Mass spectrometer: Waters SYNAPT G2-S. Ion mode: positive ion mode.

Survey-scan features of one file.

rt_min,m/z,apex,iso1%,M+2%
1.38,372.186,1.2e3,-,-
1.38,165.066,9.9e2,-,-
1.38,258.095,8.4e2,-,-
1.38,194.117,7.9e2,-,-
1.40,244.117,6.0e3,-,-
1.40,136.062,5.9e3,-,-
1.40,174.091,3.1e3,-,-
1.40,170.081,2.9e3,-,-
1.40,289.049,2.3e3,-,-
1.40,198.112,2.3e3,-,-
1.40,382.113,2.1e3,-,-
1.40,243.043,1.9e3,-,-
1.40,304.150,1.6e3,-,-
1.40,241.119,1.4e3,-,-
1.40,286.140,1.3e3,-,-
1.40,247.074,1.3e3,-,-
1.40,240.123,1.3e3,-,-
1.40,270.096,1.2e3,-,-
1.40,108.044,9.0e2,-,-
1.40,177.066,8.7e2,-,-
1.40,417.186,8.2e2,-,-
1.40,271.038,7.8e2,-,-
1.40,148.076,7.5e2,-,-
1.40,147.077,6.9e2,-,-
1.40,270.145,5.4e2,-,-
1.41,255.144,7.2e3,-,-
1.41,230.102,6.6e3,-,-
1.41,598.281,5.9e3,-,-
1.41,196.097,5.8e3,-,-
1.41,354.129,5.7e3,-,-
1.41,268.165,5.2e3,-,-
1.41,272.112,3.9e3,-,-
1.41,266.125,2.5e3,-,-
1.41,198.123,2.0e3,-,-
1.41,228.134,1.9e3,-,-
1.41,165.102,1.9e3,-,-
1.41,190.053,1.9e3,-,-
1.41,168.102,1.8e3,-,-
1.41,383.192,1.4e3,-,-
1.41,284.160,1.3e3,-,-
1.41,133.031,9.2e2,-,-
1.41,174.058,8.6e2,-,-
1.41,308.113,8.4e2,-,-
1.41,358.113,7.3e2,-,-
1.41,331.149,6.6e2,-,-
1.43,163.087,7.2e3,-,-
1.43,194.067,6.3e3,-,-
1.43,212.091,5.5e3,-,-
1.43,150.058,5.0e3,-,-
1.43,511.250,4.8e3,-,-
1.43,122.060,4.8e3,-,-
1.43,553.260,4.3e3,-,-
1.43,213.087,3.3e3,-,-
1.43,215.139,3.1e3,-,-
1.43,247.108,3.1e3,-,-
1.43,253.128,3.1e3,-,-
1.43,241.118,2.2e3,-,-
1.43,269.113,1.1e3,-,-
1.43,288.145,1.1e3,-,-
1.43,156.078,7.2e2,-,-
1.43,385.161,5.1e2,-,-
1.45,253.116,7.5e3,-,-
1.45,290.150,7.5e3,21,-
1.45,171.065,7.4e3,-,-
1.45,189.123,7.2e3,-,-
1.45,165.054,4.9e3,-,-
1.45,180.102,4.1e3,-,-
1.45,296.160,3.7e3,-,-
1.45,139.039,1.8e3,-,-
1.45,245.096,1.8e3,-,-
1.45,202.086,1.7e3,-,-
1.45,111.044,1.5e3,-,-
1.45,240.101,1.2e3,-,-
1.45,324.190,1.0e3,-,-
1.45,244.154,7.4e2,-,-
1.45,312.190,5.8e2,-,-
1.47,261.144,6.8e3,-,-
1.47,156.102,6.4e3,-,-
1.47,292.118,5.7e3,-,-
1.47,190.087,4.9e3,-,-
1.47,328.138,4.6e3,-,-
1.47,244.061,3.9e3,-,-
1.47,385.117,3.2e3,-,-
1.47,178.086,3.1e3,-,-
1.47,149.060,2.9e3,-,-
1.47,264.122,2.7e3,-,-
1.47,222.078,2.7e3,-,-
1.47,322.176,2.6e3,-,-
1.47,384.187,2.6e3,-,-
1.47,221.128,2.5e3,-,-
1.47,312.155,2.2e3,-,-
1.47,200.091,2.0e3,-,-
1.47,408.184,1.9e3,-,-
1.47,332.169,1.4e3,-,-
1.47,246.133,1.4e3,-,-
1.47,219.134,1.4e3,-,-
1.47,214.107,1.3e3,-,-
1.47,272.159,1.2e3,-,-
1.48,209.092,7.4e3,-,-
1.48,375.223,7.3e3,-,-
1.48,271.128,5.2e3,-,-
1.48,256.117,4.3e3,-,-
1.48,112.076,4.3e3,-,-
1.48,194.117,4.3e3,-,-
1.48,323.160,3.8e3,-,-
1.48,220.060,3.3e3,-,-
1.48,164.071,3.2e3,-,-
1.48,390.138,2.9e3,-,-
1.48,180.067,2.8e3,-,-
1.48,238.069,2.2e3,-,-
1.48,357.212,1.3e3,-,-
1.48,182.117,1.1e3,-,-
1.48,283.164,6.3e2,-,-
1.50,313.138,6.0e3,-,-
1.50,225.123,5.7e3,-,-
1.50,309.143,4.9e3,-,-
1.50,124.076,4.6e3,-,-
1.50,340.186,4.5e3,-,-
1.50,159.029,4.2e3,-,-
1.50,183.076,4.0e3,-,-
1.50,199.144,3.6e3,-,-
1.50,176.071,3.2e3,-,-
1.50,138.092,2.6e3,-,-
1.50,257.150,2.6e3,-,-
1.50,122.026,2.5e3,-,-
1.50,326.170,2.4e3,-,-
1.50,294.180,2.3e3,-,-
1.50,298.174,1.2e3,-,-
1.50,179.118,1.0e3,-,-
1.50,134.096,9.1e2,-,-
1.50,235.144,8.2e2,-,-
1.52,304.165,5.4e3,-,-
1.52,170.081,4.9e3,-,-
1.52,136.076,4.7e3,-,-
1.52,301.138,3.1e3,-,-
1.52,200.036,2.3e3,-,-
1.52,224.091,2.2e3,-,-
1.52,327.154,2.0e3,-,-
1.52,240.085,1.6e3,-,-
1.52,257.059,1.4e3,-,-
1.52,293.149,1.2e3,-,-
1.52,265.118,1.2e3,-,-
1.52,166.050,8.9e2,-,-
1.53,167.082,6.2e3,-,-
1.53,336.155,6.2e3,-,-
1.53,154.086,5.0e3,-,-
1.53,121.029,4.9e3,-,-
1.53,296.160,3.8e3,-,-
1.53,282.180,3.1e3,-,-
1.53,207.113,2.7e3,-,-
1.53,194.081,2.2e3,-,-
1.53,193.097,2.1e3,-,-
1.53,153.055,1.7e3,-,-
1.53,121.065,1.5e3,-,-
1.53,356.133,1.4e3,-,-
1.53,139.087,1.2e3,-,-
1.55,151.086,5.2e3,-,-
1.55,126.055,4.8e3,-,-
1.55,327.069,4.4e3,-,-
1.55,292.164,2.4e3,-,-
1.55,198.076,1.7e3,-,-
1.57,154.097,5.0e3,-,-
1.57,315.155,3.5e3,-,-
1.57,152.107,3.3e3,-,-
1.57,263.140,3.1e3,-,-
1.57,174.091,2.1e3,-,-
1.57,295.165,2.1e3,-,-
1.57,179.082,2.0e3,-,-
1.57,238.107,1.5e3,-,-
1.57,227.090,1.2e3,-,-
1.59,195.113,6.1e3,-,-
1.59,174.058,3.8e3,-,-
1.59,349.139,3.3e3,-,-
1.59,229.118,2.9e3,-,-
1.59,333.147,1.6e3,-,-
1.59,193.133,1.6e3,-,-
1.59,222.112,1.6e3,-,-
1.59,151.075,1.1e3,-,-
1.59,269.112,1.1e3,-,-
1.60,286.140,5.1e3,-,-
1.60,186.112,3.6e3,-,-
1.60,240.135,3.4e3,-,-
1.60,251.102,3.2e3,-,-
1.60,208.060,2.9e3,-,-
1.60,171.113,1.9e3,-,-
1.60,206.081,1.7e3,-,-
1.60,266.139,1.5e3,-,-
1.60,192.066,1.4e3,-,-
1.60,252.122,1.3e3,-,-
1.62,261.144,7.7e3,-,-
1.62,206.118,7.5e3,-,-
1.62,132.102,7.5e3,-,-
1.62,213.123,5.9e3,-,-
1.62,255.134,5.5e3,-,-
1.62,383.152,4.6e3,-,-
1.62,197.092,3.8e3,-,-
1.62,250.143,2.9e3,-,-
1.62,223.144,2.5e3,-,-
1.62,237.123,2.4e3,-,-
1.65,127.039,4.7e3,-,-
